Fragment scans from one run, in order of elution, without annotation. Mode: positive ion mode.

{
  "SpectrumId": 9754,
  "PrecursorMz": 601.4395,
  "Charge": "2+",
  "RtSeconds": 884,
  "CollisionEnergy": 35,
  "ions": [[126.650, 8], [133.086, 100], [134.089, 10], [162.523, 8], [173.461, 80], [177.112, 31], [181.998, 8], [196.549, 9], [199.125, 11], [207.175, 8], [221.138, 25], [232.082, 8], [235.822, 8], [240.614, 8], [286.465, 8], [309.191, 10], [888.773, 10], [1044.343, 10]]
}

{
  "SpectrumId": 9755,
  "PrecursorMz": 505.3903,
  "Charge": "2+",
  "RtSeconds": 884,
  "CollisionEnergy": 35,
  "ions": [[117.091, 8], [133.086, 100], [147.351, 15], [147.362, 22], [147.372, 12], [155.099, 9], [173.454, 22], [173.464, 34], [177.112, 48], [199.126, 23], [221.138, 39], [283.176, 8], [353.218, 12], [362.223, 20], [363.225, 8], [547.332, 16], [591.358, 15], [635.386, 14]]
}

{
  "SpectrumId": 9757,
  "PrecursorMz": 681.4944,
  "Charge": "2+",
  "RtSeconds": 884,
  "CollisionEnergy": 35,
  "ions": [[133.086, 100], [173.455, 42], [173.464, 51], [177.112, 51], [199.125, 18], [221.138, 12], [283.175, 12], [353.217, 11], [496.271, 14], [664.454, 12], [672.980, 12], [673.484, 10], [828.512, 11], [1004.619, 9], [1168.850, 11], [1169.861, 10], [1273.836, 9], [1328.725, 9]]
}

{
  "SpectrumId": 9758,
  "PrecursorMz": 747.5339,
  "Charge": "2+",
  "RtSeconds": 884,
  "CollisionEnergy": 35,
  "ions": [[131.070, 10], [133.086, 100], [173.460, 87], [177.112, 58], [199.125, 17], [221.138, 24], [283.173, 8], [309.191, 8], [341.343, 13], [349.406, 7], [353.217, 11], [467.887, 7], [739.021, 9], [739.522, 14], [747.535, 17], [1048.651, 11], [1124.825, 7], [1257.902, 9]]
}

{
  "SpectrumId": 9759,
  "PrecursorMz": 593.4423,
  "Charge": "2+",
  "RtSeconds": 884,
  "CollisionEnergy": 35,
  "ions": [[117.091, 14], [124.081, 7], [133.086, 100], [134.090, 7], [146.093, 8], [173.458, 93], [177.112, 55], [199.125, 12], [221.138, 17], [265.165, 11], [341.343, 7], [385.367, 9], [503.308, 6], [723.440, 8], [784.492, 8], [1010.144, 9], [1037.555, 9], [1106.993, 7]]
}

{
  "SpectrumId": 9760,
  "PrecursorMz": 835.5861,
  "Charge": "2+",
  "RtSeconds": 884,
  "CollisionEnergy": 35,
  "ions": [[147.337, 29], [147.347, 22], [147.357, 62], [147.367, 31], [147.377, 19], [160.677, 17], [173.455, 60], [173.464, 56], [177.112, 100], [221.138, 42], [251.665, 29], [306.618, 19], [309.190, 25], [678.785, 22], [765.691, 17], [837.093, 18], [1049.652, 19], [1569.009, 19]]
}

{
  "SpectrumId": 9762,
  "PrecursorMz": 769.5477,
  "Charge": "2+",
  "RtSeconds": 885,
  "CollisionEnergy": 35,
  "ions": [[133.086, 100], [173.458, 59], [173.467, 12], [175.096, 12], [177.112, 43], [199.125, 7], [221.138, 27], [229.651, 10], [265.165, 8], [283.175, 8], [309.191, 9], [327.202, 8], [341.342, 15], [385.368, 13], [397.242, 9], [769.546, 28], [1048.643, 7], [1257.897, 11]]
}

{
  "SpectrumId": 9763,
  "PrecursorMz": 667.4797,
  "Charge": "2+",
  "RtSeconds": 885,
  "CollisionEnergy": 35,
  "ions": [[131.070, 8], [133.086, 100], [173.456, 55], [173.466, 25], [177.112, 51], [199.125, 9], [221.138, 37], [229.652, 9], [251.665, 12], [265.164, 8], [309.191, 11], [313.310, 17], [353.217, 12], [357.337, 11], [659.466, 14], [784.491, 11], [872.546, 8], [960.583, 8]]
}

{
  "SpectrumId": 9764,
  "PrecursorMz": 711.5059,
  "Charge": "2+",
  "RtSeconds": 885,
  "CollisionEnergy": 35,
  "ions": [[133.086, 100], [173.457, 61], [173.466, 16], [175.096, 7], [177.112, 54], [221.138, 27], [229.652, 9], [243.151, 8], [248.384, 7], [309.190, 12], [313.310, 8], [331.404, 7], [357.336, 7], [444.580, 7], [491.472, 7], [711.501, 16], [1048.646, 11], [1053.772, 7]]
}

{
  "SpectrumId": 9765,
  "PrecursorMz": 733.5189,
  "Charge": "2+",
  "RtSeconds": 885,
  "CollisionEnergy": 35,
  "ions": [[131.070, 8], [133.086, 100], [173.461, 62], [175.097, 10], [177.112, 55], [199.125, 8], [221.138, 37], [265.164, 14], [309.192, 8], [313.311, 14], [353.217, 13], [725.505, 11], [768.536, 8], [946.708, 8], [1092.668, 11], [1097.803, 9], [1140.827, 10], [1184.846, 8]]
}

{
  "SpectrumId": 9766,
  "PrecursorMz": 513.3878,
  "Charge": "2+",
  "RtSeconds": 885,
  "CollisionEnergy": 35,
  "ions": [[124.080, 10], [133.086, 100], [147.352, 9], [147.362, 14], [173.462, 30], [177.112, 53], [199.126, 11], [221.138, 37], [313.311, 10], [327.202, 17], [328.205, 13], [384.237, 22], [384.738, 10], [496.393, 9], [547.331, 12], [591.358, 17], [608.387, 9], [635.384, 9]]
}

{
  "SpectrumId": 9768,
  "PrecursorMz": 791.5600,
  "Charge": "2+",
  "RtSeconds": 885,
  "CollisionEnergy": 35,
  "ions": [[133.086, 100], [134.089, 8], [173.455, 37], [173.465, 28], [177.112, 51], [221.138, 36], [243.151, 8], [265.165, 7], [283.176, 8], [309.191, 8], [341.342, 12], [385.369, 12], [571.681, 8], [783.042, 8], [791.564, 30], [1092.679, 10], [1300.927, 9], [1388.971, 8]]
}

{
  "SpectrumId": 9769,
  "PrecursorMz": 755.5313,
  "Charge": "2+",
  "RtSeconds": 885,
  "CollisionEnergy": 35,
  "ions": [[133.086, 100], [173.453, 11], [173.463, 32], [177.112, 50], [178.116, 6], [199.125, 10], [221.138, 22], [283.175, 7], [309.191, 7], [313.310, 10], [353.217, 7], [357.337, 9], [397.244, 8], [747.522, 13], [755.530, 30], [960.592, 6], [1097.794, 7], [1273.900, 8]]
}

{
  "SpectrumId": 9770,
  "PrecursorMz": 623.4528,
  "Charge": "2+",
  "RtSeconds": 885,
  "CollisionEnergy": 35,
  "ions": [[117.091, 9], [133.086, 100], [173.460, 76], [175.096, 7], [177.112, 43], [221.138, 25], [229.652, 7], [243.152, 6], [265.164, 6], [309.190, 7], [313.310, 9], [353.217, 8], [768.462, 6], [784.495, 8], [811.493, 8], [916.566, 8], [1050.988, 6], [1052.759, 6]]
}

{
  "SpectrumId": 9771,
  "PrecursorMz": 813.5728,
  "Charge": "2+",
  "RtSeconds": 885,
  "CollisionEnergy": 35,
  "ions": [[147.348, 19], [147.358, 39], [161.117, 21], [173.454, 30], [173.464, 59], [175.097, 19], [177.112, 100], [199.125, 25], [221.139, 61], [265.164, 20], [341.342, 23], [385.368, 30], [805.062, 24], [805.559, 30], [813.571, 49], [960.591, 18], [1224.750, 22], [1300.932, 25]]
}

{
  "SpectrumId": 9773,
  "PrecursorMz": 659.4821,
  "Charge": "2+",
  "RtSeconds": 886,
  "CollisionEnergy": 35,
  "ions": [[117.091, 16], [131.070, 10], [133.086, 100], [173.454, 36], [173.464, 60], [177.112, 60], [199.125, 11], [199.626, 12], [221.138, 34], [283.176, 10], [341.341, 13], [353.218, 10], [385.368, 10], [767.459, 14], [785.492, 13], [872.536, 12], [960.589, 11], [992.740, 13]]
}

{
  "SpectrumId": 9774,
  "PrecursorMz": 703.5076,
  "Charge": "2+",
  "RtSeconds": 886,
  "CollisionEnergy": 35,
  "ions": [[131.070, 11], [133.086, 100], [146.094, 8], [153.931, 8], [173.454, 31], [173.464, 53], [177.112, 54], [221.138, 31], [229.652, 15], [265.165, 11], [309.192, 9], [341.341, 14], [353.217, 12], [385.366, 10], [695.498, 8], [828.517, 10], [916.561, 11], [1213.880, 10]]
}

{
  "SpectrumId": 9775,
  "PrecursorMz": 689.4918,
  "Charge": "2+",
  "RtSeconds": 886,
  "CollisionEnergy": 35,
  "ions": [[131.070, 8], [133.086, 100], [173.453, 14], [173.462, 68], [177.112, 42], [199.125, 18], [221.138, 20], [265.165, 12], [313.309, 11], [353.217, 12], [357.336, 9], [425.475, 7], [680.982, 10], [805.291, 7], [917.569, 11], [1068.357, 8], [1140.828, 12], [1184.836, 9]]
}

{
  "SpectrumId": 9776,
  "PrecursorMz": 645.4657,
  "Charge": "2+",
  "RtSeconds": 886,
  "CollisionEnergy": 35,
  "ions": [[117.091, 15], [131.070, 9], [133.086, 100], [155.099, 7], [173.457, 58], [173.466, 10], [177.112, 48], [199.125, 12], [221.138, 19], [229.653, 9], [309.191, 11], [313.309, 11], [357.337, 9], [405.460, 8], [575.881, 8], [590.723, 7], [637.455, 9], [1249.109, 8]]
}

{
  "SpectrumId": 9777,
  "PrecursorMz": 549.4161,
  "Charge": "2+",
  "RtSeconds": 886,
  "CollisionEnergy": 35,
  "ions": [[133.086, 100], [147.339, 9], [147.349, 13], [147.359, 30], [147.368, 12], [147.378, 12], [155.099, 12], [173.461, 55], [177.112, 42], [221.138, 35], [341.343, 10], [406.249, 23], [463.584, 10], [540.902, 10], [591.360, 16], [609.393, 9], [635.386, 10], [747.673, 9]]
}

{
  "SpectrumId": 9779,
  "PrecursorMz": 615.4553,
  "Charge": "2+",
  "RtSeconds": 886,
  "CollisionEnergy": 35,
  "ions": [[117.091, 14], [133.086, 100], [173.453, 23], [173.463, 100], [177.112, 48], [199.125, 17], [221.138, 30], [295.538, 8], [341.340, 13], [452.172, 10], [591.356, 13], [635.382, 11], [723.439, 16], [992.741, 18], [1036.776, 13], [1081.791, 9], [1083.284, 9], [1206.190, 10]]
}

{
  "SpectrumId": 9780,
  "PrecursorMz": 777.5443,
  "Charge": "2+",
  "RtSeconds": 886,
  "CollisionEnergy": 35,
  "ions": [[131.070, 7], [133.086, 100], [159.102, 7], [173.454, 25], [173.464, 35], [177.112, 59], [199.125, 10], [221.138, 32], [283.174, 9], [309.192, 7], [313.311, 16], [353.217, 10], [357.337, 17], [769.531, 7], [960.599, 7], [1228.858, 12], [1316.923, 7], [1405.962, 8]]
}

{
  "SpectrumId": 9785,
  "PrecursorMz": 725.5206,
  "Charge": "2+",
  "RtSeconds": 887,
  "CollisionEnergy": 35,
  "ions": [[133.086, 100], [173.455, 30], [173.465, 30], [177.112, 50], [199.126, 9], [221.138, 21], [265.163, 10], [341.342, 17], [385.368, 9], [784.487, 9], [916.568, 9], [960.597, 10], [1005.633, 7], [1036.768, 8], [1124.814, 8], [1168.853, 8], [1169.849, 8], [1213.886, 7]]
}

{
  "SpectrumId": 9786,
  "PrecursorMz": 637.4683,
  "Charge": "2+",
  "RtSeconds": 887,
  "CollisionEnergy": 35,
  "ions": [[117.091, 8], [131.070, 11], [133.086, 100], [134.089, 10], [173.453, 9], [173.462, 59], [177.112, 54], [199.125, 17], [221.138, 22], [265.164, 9], [283.174, 11], [341.342, 13], [397.244, 8], [608.392, 8], [784.493, 10], [872.540, 10], [1080.790, 10], [1081.806, 8]]
}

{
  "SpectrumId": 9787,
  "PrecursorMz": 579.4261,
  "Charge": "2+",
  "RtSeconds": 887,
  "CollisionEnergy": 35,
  "ions": [[117.091, 11], [133.086, 100], [173.454, 31], [173.463, 82], [177.112, 55], [199.125, 11], [221.138, 27], [265.164, 9], [313.310, 8], [357.336, 9], [419.375, 8], [450.274, 9], [570.914, 8], [635.384, 9], [767.462, 9], [784.494, 9], [876.664, 9], [877.664, 9]]
}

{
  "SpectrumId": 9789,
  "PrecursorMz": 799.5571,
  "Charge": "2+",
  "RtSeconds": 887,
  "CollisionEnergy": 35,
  "ions": [[133.086, 100], [173.459, 86], [177.112, 46], [221.138, 27], [221.640, 10], [251.664, 9], [309.191, 10], [313.309, 18], [353.218, 13], [357.337, 10], [791.542, 11], [799.556, 17], [1048.644, 9], [1092.670, 8], [1185.842, 8], [1228.870, 9], [1272.894, 8], [1317.918, 11]]
}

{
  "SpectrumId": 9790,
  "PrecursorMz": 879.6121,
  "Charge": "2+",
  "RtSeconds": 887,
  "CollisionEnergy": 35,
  "ions": [[147.351, 19], [147.362, 33], [147.372, 14], [173.460, 78], [175.096, 12], [177.112, 100], [178.115, 23], [207.639, 13], [221.138, 37], [265.165, 12], [341.342, 25], [566.124, 12], [577.378, 14], [796.810, 13], [871.604, 17], [872.109, 20], [1345.954, 15], [1639.198, 12]]
}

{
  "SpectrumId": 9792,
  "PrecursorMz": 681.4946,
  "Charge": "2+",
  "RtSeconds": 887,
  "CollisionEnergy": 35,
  "ions": [[131.070, 11], [133.086, 100], [161.117, 10], [173.458, 78], [177.112, 52], [199.125, 16], [221.138, 34], [265.164, 12], [309.192, 13], [341.342, 13], [385.368, 12], [496.268, 15], [664.457, 19], [673.482, 13], [767.460, 10], [872.539, 10], [1124.818, 13], [1125.824, 11]]
}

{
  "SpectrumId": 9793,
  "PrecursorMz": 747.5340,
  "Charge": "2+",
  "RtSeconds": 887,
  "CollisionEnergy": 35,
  "ions": [[133.086, 100], [134.089, 10], [173.455, 38], [173.465, 37], [175.096, 10], [176.412, 7], [177.112, 53], [221.138, 18], [221.640, 11], [265.165, 7], [309.190, 8], [312.486, 7], [341.341, 14], [385.366, 8], [417.187, 8], [744.763, 8], [747.535, 13], [1300.939, 8]]
}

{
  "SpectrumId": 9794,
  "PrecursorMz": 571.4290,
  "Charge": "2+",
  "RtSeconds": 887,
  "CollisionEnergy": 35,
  "ions": [[117.091, 7], [131.070, 8], [133.086, 100], [173.458, 52], [173.467, 11], [175.097, 7], [177.112, 47], [199.125, 8], [221.138, 33], [341.343, 8], [372.232, 8], [428.262, 9], [554.436, 9], [591.357, 11], [635.385, 9], [652.410, 13], [723.438, 10], [740.465, 12]]
}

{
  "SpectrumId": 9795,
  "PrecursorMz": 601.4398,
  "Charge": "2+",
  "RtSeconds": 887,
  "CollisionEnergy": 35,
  "ions": [[117.091, 12], [133.086, 100], [173.455, 27], [173.464, 33], [177.112, 53], [199.126, 13], [221.138, 34], [239.149, 8], [309.191, 9], [313.310, 15], [353.218, 10], [357.337, 9], [472.287, 10], [591.360, 9], [696.438, 9], [784.490, 14], [811.488, 10], [1009.745, 9]]
}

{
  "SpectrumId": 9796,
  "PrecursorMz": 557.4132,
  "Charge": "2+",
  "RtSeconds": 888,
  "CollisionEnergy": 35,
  "ions": [[117.091, 17], [133.086, 100], [173.457, 53], [177.112, 53], [178.116, 9], [199.125, 8], [221.138, 24], [265.165, 11], [309.190, 9], [313.310, 12], [327.266, 8], [357.335, 9], [371.230, 8], [372.233, 13], [443.165, 8], [549.401, 11], [635.381, 10], [877.667, 8]]
}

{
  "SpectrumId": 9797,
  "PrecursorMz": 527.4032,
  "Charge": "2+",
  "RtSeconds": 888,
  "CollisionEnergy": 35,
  "ions": [[133.086, 100], [147.350, 13], [147.360, 20], [147.370, 13], [173.461, 44], [177.112, 47], [199.125, 11], [221.138, 33], [243.151, 10], [327.201, 14], [341.342, 13], [384.236, 20], [384.738, 11], [510.409, 13], [547.332, 13], [608.383, 9], [635.383, 10], [640.922, 9]]
}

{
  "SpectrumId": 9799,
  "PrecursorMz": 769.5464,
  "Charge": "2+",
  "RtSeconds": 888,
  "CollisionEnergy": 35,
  "ions": [[133.086, 100], [167.890, 8], [169.350, 8], [173.454, 34], [173.464, 62], [177.112, 36], [196.165, 7], [215.539, 8], [221.138, 20], [341.342, 25], [385.368, 10], [444.215, 8], [567.771, 9], [761.531, 9], [769.544, 21], [773.619, 9], [933.505, 10], [1213.869, 13]]
}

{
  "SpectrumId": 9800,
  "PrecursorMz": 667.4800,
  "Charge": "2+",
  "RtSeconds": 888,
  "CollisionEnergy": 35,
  "ions": [[133.086, 100], [161.117, 11], [173.455, 34], [173.465, 29], [175.097, 9], [177.112, 60], [199.126, 12], [221.138, 27], [229.651, 9], [243.151, 11], [265.164, 12], [309.192, 9], [313.310, 14], [357.336, 10], [667.485, 12], [872.540, 10], [920.687, 8], [960.592, 8]]
}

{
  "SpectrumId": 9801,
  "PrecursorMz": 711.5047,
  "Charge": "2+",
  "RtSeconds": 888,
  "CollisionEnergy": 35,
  "ions": [[131.070, 8], [133.086, 100], [173.454, 24], [173.464, 50], [177.112, 43], [199.125, 9], [221.138, 28], [265.164, 7], [313.310, 14], [353.217, 11], [357.337, 11], [397.245, 9], [703.495, 12], [711.499, 10], [1004.610, 8], [1067.527, 7], [1185.842, 9], [1229.873, 7]]
}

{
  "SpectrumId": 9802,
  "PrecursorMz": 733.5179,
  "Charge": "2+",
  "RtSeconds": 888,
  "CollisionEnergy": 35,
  "ions": [[133.086, 100], [173.458, 75], [177.112, 44], [199.125, 11], [204.666, 8], [219.315, 8], [221.139, 17], [241.640, 7], [260.541, 8], [265.164, 11], [309.190, 8], [313.310, 18], [418.658, 9], [418.850, 8], [449.782, 8], [725.000, 8], [1053.774, 10], [1164.779, 9]]
}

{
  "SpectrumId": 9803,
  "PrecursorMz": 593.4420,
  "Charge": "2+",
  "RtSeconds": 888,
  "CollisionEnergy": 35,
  "ions": [[114.609, 7], [117.091, 9], [133.086, 92], [134.089, 13], [134.526, 8], [142.888, 8], [173.460, 100], [177.112, 45], [196.160, 10], [210.887, 9], [221.139, 19], [258.301, 12], [299.024, 10], [521.293, 13], [586.272, 14], [604.670, 10], [636.389, 11], [771.043, 11]]
}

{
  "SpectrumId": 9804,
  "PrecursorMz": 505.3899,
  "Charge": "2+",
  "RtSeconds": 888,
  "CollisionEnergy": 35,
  "ions": [[117.091, 9], [133.086, 100], [134.089, 11], [147.351, 12], [147.362, 13], [155.099, 9], [173.460, 35], [177.112, 54], [199.125, 18], [221.138, 25], [265.165, 11], [341.341, 10], [362.222, 32], [362.725, 15], [503.307, 17], [547.332, 19], [591.359, 18], [635.385, 12]]
}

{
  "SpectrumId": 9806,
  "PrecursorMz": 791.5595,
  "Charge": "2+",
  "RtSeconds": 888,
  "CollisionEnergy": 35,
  "ions": [[133.086, 100], [161.118, 9], [173.455, 30], [173.464, 32], [177.112, 41], [221.138, 25], [229.651, 7], [243.151, 9], [272.313, 7], [312.098, 6], [341.341, 13], [385.369, 9], [430.193, 7], [675.885, 8], [783.543, 9], [791.567, 12], [1048.643, 9], [1136.702, 8]]
}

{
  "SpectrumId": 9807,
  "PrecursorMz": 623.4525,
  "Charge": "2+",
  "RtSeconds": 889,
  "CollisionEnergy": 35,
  "ions": [[117.091, 16], [131.070, 9], [133.086, 100], [134.089, 9], [173.454, 30], [173.464, 50], [175.096, 10], [177.112, 40], [221.138, 36], [243.151, 13], [283.175, 10], [313.309, 13], [502.816, 9], [615.441, 9], [784.483, 9], [828.516, 10], [916.573, 10], [920.682, 12]]
}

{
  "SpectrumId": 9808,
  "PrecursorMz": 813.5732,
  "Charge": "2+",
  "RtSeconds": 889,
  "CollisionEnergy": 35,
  "ions": [[173.462, 93], [175.096, 19], [177.112, 100], [199.125, 22], [221.138, 58], [265.165, 25], [283.176, 19], [309.191, 21], [341.341, 22], [353.217, 25], [385.368, 25], [397.243, 16], [805.560, 27], [813.571, 31], [916.570, 15], [1256.902, 19], [1301.939, 16], [1344.948, 16]]
}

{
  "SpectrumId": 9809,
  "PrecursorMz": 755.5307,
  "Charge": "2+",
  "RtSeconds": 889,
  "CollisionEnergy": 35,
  "ions": [[133.086, 100], [134.089, 10], [147.353, 10], [155.099, 7], [173.456, 17], [173.466, 10], [177.112, 42], [178.116, 9], [221.138, 23], [283.175, 9], [309.190, 7], [313.310, 15], [353.219, 8], [357.336, 10], [747.521, 7], [1005.624, 8], [1185.845, 8], [1361.953, 7]]
}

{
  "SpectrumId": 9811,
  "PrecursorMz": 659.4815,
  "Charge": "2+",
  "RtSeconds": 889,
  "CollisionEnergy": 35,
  "ions": [[117.091, 10], [124.081, 9], [133.086, 100], [173.456, 46], [173.465, 30], [177.112, 52], [199.125, 10], [221.138, 29], [283.175, 8], [342.345, 8], [385.365, 14], [650.968, 12], [784.498, 11], [828.519, 10], [855.522, 8], [872.544, 10], [992.745, 11], [1124.818, 8]]
}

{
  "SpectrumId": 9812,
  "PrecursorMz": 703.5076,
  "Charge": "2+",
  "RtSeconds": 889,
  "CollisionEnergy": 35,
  "ions": [[133.086, 100], [173.455, 36], [173.465, 27], [177.112, 53], [199.125, 19], [221.138, 20], [265.164, 7], [341.342, 12], [353.217, 10], [695.501, 11], [828.512, 8], [872.539, 12], [960.596, 9], [993.749, 7], [1080.801, 9], [1124.823, 9], [1169.850, 11], [1213.879, 8]]
}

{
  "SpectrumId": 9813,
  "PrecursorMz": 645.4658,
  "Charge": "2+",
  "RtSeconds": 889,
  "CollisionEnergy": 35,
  "ions": [[117.091, 13], [133.086, 92], [134.089, 12], [173.460, 100], [177.112, 43], [199.125, 10], [221.138, 21], [243.151, 10], [255.148, 8], [309.190, 9], [346.508, 9], [357.335, 9], [410.545, 9], [525.327, 9], [615.741, 10], [631.261, 9], [1008.739, 10], [1134.876, 9]]
}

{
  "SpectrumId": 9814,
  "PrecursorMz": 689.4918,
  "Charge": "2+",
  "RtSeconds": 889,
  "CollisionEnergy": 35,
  "ions": [[122.220, 5], [124.285, 5], [133.086, 51], [134.089, 6], [150.069, 6], [152.198, 6], [173.458, 100], [177.112, 20], [199.627, 7], [212.265, 6], [221.138, 15], [283.173, 6], [346.282, 7], [395.122, 7], [508.229, 7], [791.749, 7], [1185.847, 10], [1297.762, 8]]
}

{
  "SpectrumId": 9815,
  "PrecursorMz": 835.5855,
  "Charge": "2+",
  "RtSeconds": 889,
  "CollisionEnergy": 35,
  "ions": [[173.456, 42], [173.465, 19], [177.112, 60], [221.138, 41], [519.441, 21], [521.457, 54], [523.471, 42], [537.488, 82], [545.456, 62], [547.471, 27], [549.488, 77], [551.503, 24], [563.464, 48], [563.504, 100], [573.487, 41], [577.518, 69], [591.496, 23], [801.693, 43]]
}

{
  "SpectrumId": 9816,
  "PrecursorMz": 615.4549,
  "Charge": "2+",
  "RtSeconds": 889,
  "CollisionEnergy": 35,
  "ions": [[117.091, 16], [133.086, 100], [134.089, 13], [147.339, 14], [147.349, 12], [147.359, 25], [147.368, 11], [173.459, 58], [177.112, 44], [199.126, 16], [221.139, 11], [221.641, 13], [341.342, 11], [361.608, 10], [873.546, 13], [949.721, 11], [956.146, 10], [1127.966, 10]]
}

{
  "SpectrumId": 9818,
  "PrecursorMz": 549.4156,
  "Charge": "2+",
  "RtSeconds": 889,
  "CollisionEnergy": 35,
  "ions": [[133.086, 76], [173.460, 100], [177.112, 44], [199.125, 15], [221.138, 37], [229.653, 9], [315.479, 8], [341.343, 11], [370.523, 7], [414.760, 8], [541.408, 8], [547.333, 11], [635.384, 9], [652.410, 10], [696.439, 9], [740.462, 13], [801.570, 7], [1022.642, 8]]
}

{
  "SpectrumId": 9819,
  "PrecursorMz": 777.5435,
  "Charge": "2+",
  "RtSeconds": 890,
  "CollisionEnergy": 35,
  "ions": [[131.070, 9], [133.086, 100], [170.250, 9], [173.452, 14], [173.462, 90], [177.112, 45], [199.125, 10], [206.306, 9], [221.138, 20], [229.652, 12], [253.877, 10], [313.311, 15], [353.216, 10], [355.800, 10], [374.384, 9], [580.688, 9], [645.640, 10], [1290.995, 12]]
}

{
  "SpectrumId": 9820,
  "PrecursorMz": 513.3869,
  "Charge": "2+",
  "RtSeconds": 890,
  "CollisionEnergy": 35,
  "ions": [[117.091, 10], [133.086, 100], [147.356, 20], [147.365, 11], [147.375, 10], [173.460, 47], [177.112, 57], [199.125, 18], [221.138, 29], [327.202, 14], [328.205, 13], [384.236, 14], [384.737, 11], [496.391, 10], [503.307, 10], [547.333, 15], [591.354, 9], [635.382, 13]]
}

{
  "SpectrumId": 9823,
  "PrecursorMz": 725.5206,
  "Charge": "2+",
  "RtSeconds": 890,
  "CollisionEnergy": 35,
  "ions": [[131.070, 8], [133.086, 100], [161.117, 10], [173.453, 11], [173.462, 68], [177.112, 53], [221.138, 36], [341.342, 17], [385.368, 11], [397.244, 14], [635.107, 8], [717.004, 9], [717.512, 11], [725.519, 15], [872.545, 11], [1124.817, 8], [1168.856, 10], [1169.853, 9]]
}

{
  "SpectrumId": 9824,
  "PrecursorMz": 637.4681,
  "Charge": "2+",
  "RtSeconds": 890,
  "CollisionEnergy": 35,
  "ions": [[117.091, 13], [133.086, 100], [155.099, 8], [173.459, 53], [177.112, 45], [221.138, 21], [309.191, 10], [341.343, 8], [385.368, 8], [679.409, 8], [696.437, 9], [828.516, 8], [860.663, 7], [872.546, 9], [992.740, 11], [1036.778, 8], [1080.794, 7], [1081.802, 8]]
}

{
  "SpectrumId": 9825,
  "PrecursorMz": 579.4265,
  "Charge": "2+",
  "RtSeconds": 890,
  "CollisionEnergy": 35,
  "ions": [[117.091, 13], [133.086, 100], [134.089, 7], [173.461, 61], [177.112, 48], [199.125, 13], [221.138, 23], [243.152, 10], [265.165, 9], [313.310, 20], [353.217, 10], [357.336, 9], [679.412, 11], [723.440, 7], [740.463, 8], [784.487, 7], [920.687, 10], [921.695, 8]]
}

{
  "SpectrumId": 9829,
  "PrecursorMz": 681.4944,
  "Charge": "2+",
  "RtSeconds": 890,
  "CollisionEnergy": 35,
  "ions": [[133.086, 100], [173.456, 50], [173.466, 22], [174.030, 8], [177.112, 54], [186.838, 8], [199.125, 8], [221.138, 26], [327.201, 9], [341.342, 10], [495.265, 8], [496.271, 17], [546.841, 8], [608.392, 8], [664.458, 11], [694.869, 9], [877.785, 8], [916.567, 9]]
}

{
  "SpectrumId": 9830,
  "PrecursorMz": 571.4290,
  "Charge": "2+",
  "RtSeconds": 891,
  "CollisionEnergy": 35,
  "ions": [[117.091, 11], [131.070, 11], [133.086, 100], [134.089, 8], [172.540, 7], [173.462, 55], [177.112, 51], [199.125, 17], [221.138, 27], [221.640, 7], [341.341, 10], [353.217, 9], [371.229, 7], [428.264, 8], [428.765, 11], [554.437, 12], [679.413, 7], [767.459, 7]]
}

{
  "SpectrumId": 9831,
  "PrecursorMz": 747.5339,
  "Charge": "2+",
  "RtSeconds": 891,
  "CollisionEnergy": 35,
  "ions": [[133.086, 100], [161.117, 8], [173.461, 48], [177.112, 54], [199.125, 11], [221.139, 16], [265.165, 11], [309.190, 10], [341.342, 15], [385.368, 10], [739.020, 10], [747.540, 8], [828.511, 8], [960.592, 12], [1004.612, 8], [1049.652, 8], [1213.878, 8], [1257.903, 10]]
}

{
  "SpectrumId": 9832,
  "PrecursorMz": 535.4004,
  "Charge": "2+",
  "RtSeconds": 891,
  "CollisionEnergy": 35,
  "ions": [[133.086, 100], [134.089, 10], [173.454, 27], [173.463, 67], [177.112, 55], [199.125, 17], [221.138, 29], [243.151, 10], [313.311, 13], [406.251, 12], [414.763, 9], [503.307, 9], [547.332, 11], [652.410, 9], [723.435, 10], [740.463, 9], [920.692, 10], [1018.107, 9]]
}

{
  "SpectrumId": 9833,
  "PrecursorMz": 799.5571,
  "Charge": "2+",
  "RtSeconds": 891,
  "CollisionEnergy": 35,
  "ions": [[133.086, 100], [173.462, 33], [177.112, 51], [199.125, 19], [221.138, 27], [229.651, 7], [265.164, 7], [269.284, 8], [283.176, 8], [309.190, 11], [313.310, 14], [357.337, 12], [397.242, 8], [791.542, 12], [799.557, 13], [1092.669, 8], [1228.873, 9], [1316.925, 9]]
}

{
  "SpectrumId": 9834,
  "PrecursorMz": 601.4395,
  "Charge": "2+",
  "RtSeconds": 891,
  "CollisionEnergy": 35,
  "ions": [[117.091, 15], [133.086, 100], [147.360, 17], [173.456, 25], [173.465, 15], [177.112, 56], [199.125, 13], [221.138, 30], [265.165, 12], [313.310, 20], [353.217, 10], [357.337, 11], [397.244, 11], [416.258, 11], [740.464, 12], [784.488, 10], [964.711, 11], [965.721, 10]]
}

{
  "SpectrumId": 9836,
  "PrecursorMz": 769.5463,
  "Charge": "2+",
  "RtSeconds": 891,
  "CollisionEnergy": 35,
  "ions": [[133.086, 100], [173.456, 76], [173.465, 37], [177.112, 50], [221.138, 24], [243.151, 13], [280.471, 11], [341.342, 19], [385.368, 23], [400.331, 11], [645.910, 12], [769.541, 12], [916.738, 10], [1048.646, 13], [1072.061, 11], [1092.667, 11], [1257.900, 13], [1300.906, 15]]
}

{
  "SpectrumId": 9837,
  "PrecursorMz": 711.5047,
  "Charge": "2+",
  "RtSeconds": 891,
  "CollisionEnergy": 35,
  "ions": [[133.086, 100], [173.462, 65], [177.112, 47], [199.125, 8], [221.138, 18], [221.640, 8], [265.164, 8], [283.175, 7], [313.310, 12], [353.217, 12], [357.336, 9], [703.491, 9], [711.503, 12], [899.541, 9], [943.572, 8], [960.596, 11], [961.600, 10], [1228.744, 7]]
}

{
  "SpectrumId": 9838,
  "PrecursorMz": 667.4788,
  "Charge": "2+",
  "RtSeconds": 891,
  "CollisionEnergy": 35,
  "ions": [[133.086, 86], [173.458, 100], [177.112, 37], [199.125, 12], [221.138, 29], [243.151, 16], [265.165, 11], [309.191, 14], [313.310, 13], [357.336, 15], [441.938, 10], [658.051, 9], [667.479, 22], [828.516, 12], [916.572, 10], [964.704, 10], [997.619, 12], [1139.559, 10]]
}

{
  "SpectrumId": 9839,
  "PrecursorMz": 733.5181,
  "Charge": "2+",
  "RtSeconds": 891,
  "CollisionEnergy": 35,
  "ions": [[133.086, 100], [147.339, 9], [147.348, 12], [147.359, 22], [147.378, 8], [173.462, 42], [177.112, 36], [221.138, 23], [221.641, 9], [229.652, 12], [251.664, 7], [309.187, 8], [357.336, 11], [757.686, 8], [1004.609, 11], [1140.813, 9], [1229.878, 10], [1272.895, 9]]
}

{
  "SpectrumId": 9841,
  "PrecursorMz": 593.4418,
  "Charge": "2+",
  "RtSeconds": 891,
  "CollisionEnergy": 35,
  "ions": [[117.091, 9], [133.086, 100], [173.459, 97], [177.112, 46], [199.125, 9], [221.138, 30], [265.164, 8], [341.342, 15], [385.368, 8], [450.276, 12], [458.788, 12], [585.428, 8], [635.384, 15], [680.413, 8], [696.437, 11], [719.579, 7], [860.668, 9], [1027.766, 7]]
}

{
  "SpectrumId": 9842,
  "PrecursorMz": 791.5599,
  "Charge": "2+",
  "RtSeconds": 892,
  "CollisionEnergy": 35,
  "ions": [[133.086, 100], [173.455, 38], [173.464, 55], [175.097, 10], [177.112, 63], [199.125, 10], [221.138, 32], [265.165, 10], [309.191, 10], [341.341, 11], [353.217, 10], [385.369, 10], [783.550, 14], [791.561, 34], [1092.669, 10], [1180.717, 10], [1181.722, 9], [1300.934, 9]]
}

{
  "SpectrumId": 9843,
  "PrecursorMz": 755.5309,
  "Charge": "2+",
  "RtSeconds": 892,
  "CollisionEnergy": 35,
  "ions": [[133.086, 100], [173.454, 27], [173.464, 39], [177.112, 45], [199.125, 20], [207.639, 13], [221.139, 16], [269.284, 10], [283.176, 11], [309.190, 9], [313.310, 17], [341.779, 8], [357.336, 12], [747.518, 7], [755.525, 15], [943.054, 8], [1097.800, 10], [1185.833, 7]]
}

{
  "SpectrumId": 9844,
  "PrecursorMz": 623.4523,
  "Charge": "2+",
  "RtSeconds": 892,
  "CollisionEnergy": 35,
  "ions": [[117.091, 12], [131.070, 9], [133.086, 100], [173.457, 74], [173.467, 13], [177.112, 45], [199.125, 10], [221.138, 43], [265.165, 9], [309.191, 11], [313.310, 8], [357.337, 16], [679.414, 9], [872.545, 8], [876.647, 8], [964.718, 9], [1009.741, 10], [1052.766, 10]]
}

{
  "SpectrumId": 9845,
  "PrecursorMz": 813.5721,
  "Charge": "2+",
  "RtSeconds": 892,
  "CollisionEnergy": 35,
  "ions": [[173.453, 14], [173.462, 100], [177.112, 26], [218.040, 8], [221.138, 19], [228.241, 8], [309.192, 8], [347.020, 8], [385.369, 8], [477.225, 7], [718.422, 11], [805.560, 8], [813.573, 24], [899.553, 8], [1002.538, 8], [1209.794, 8], [1231.510, 11], [1292.110, 8]]
}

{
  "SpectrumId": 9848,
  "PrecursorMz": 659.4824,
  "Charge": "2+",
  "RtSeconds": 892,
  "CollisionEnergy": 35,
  "ions": [[117.091, 16], [133.086, 100], [173.457, 33], [177.112, 42], [199.125, 20], [221.138, 26], [309.191, 9], [341.342, 13], [353.218, 9], [385.368, 10], [642.487, 7], [651.469, 10], [740.465, 9], [767.465, 9], [784.492, 9], [872.543, 7], [1036.770, 10], [1037.775, 8]]
}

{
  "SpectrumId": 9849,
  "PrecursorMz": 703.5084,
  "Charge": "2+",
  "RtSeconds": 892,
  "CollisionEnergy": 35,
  "ions": [[131.070, 7], [133.086, 100], [173.459, 47], [175.096, 7], [177.112, 57], [199.125, 10], [221.138, 26], [243.151, 9], [265.164, 6], [309.191, 11], [341.342, 14], [385.367, 10], [828.522, 8], [872.540, 7], [1036.775, 7], [1081.799, 7], [1169.854, 8], [1212.876, 8]]
}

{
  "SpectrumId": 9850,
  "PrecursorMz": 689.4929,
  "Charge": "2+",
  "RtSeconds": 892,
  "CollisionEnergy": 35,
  "ions": [[131.070, 7], [133.086, 100], [173.459, 37], [177.112, 49], [199.125, 15], [221.138, 28], [251.665, 10], [265.164, 7], [309.191, 9], [313.310, 10], [353.218, 7], [357.337, 12], [681.479, 9], [916.565, 7], [1004.618, 7], [1096.788, 7], [1097.792, 8], [1141.814, 8]]
}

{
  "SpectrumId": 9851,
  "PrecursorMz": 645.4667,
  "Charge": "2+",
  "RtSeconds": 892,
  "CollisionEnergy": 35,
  "ions": [[117.091, 17], [133.086, 100], [173.459, 34], [177.112, 44], [199.125, 14], [221.138, 26], [229.651, 8], [243.151, 7], [265.164, 11], [313.310, 13], [357.336, 11], [636.951, 9], [637.454, 8], [828.516, 8], [872.540, 8], [916.562, 9], [1008.738, 12], [1097.788, 7]]
}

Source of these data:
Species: Homo sapiens
Mass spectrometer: Obitrap ID-X Tribrid
Time: 2-10 days (fresh, pre-placement)
Clinical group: deceased body donor
Method: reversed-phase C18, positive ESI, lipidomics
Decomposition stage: Fresh
Material: tibial bone
Dataset: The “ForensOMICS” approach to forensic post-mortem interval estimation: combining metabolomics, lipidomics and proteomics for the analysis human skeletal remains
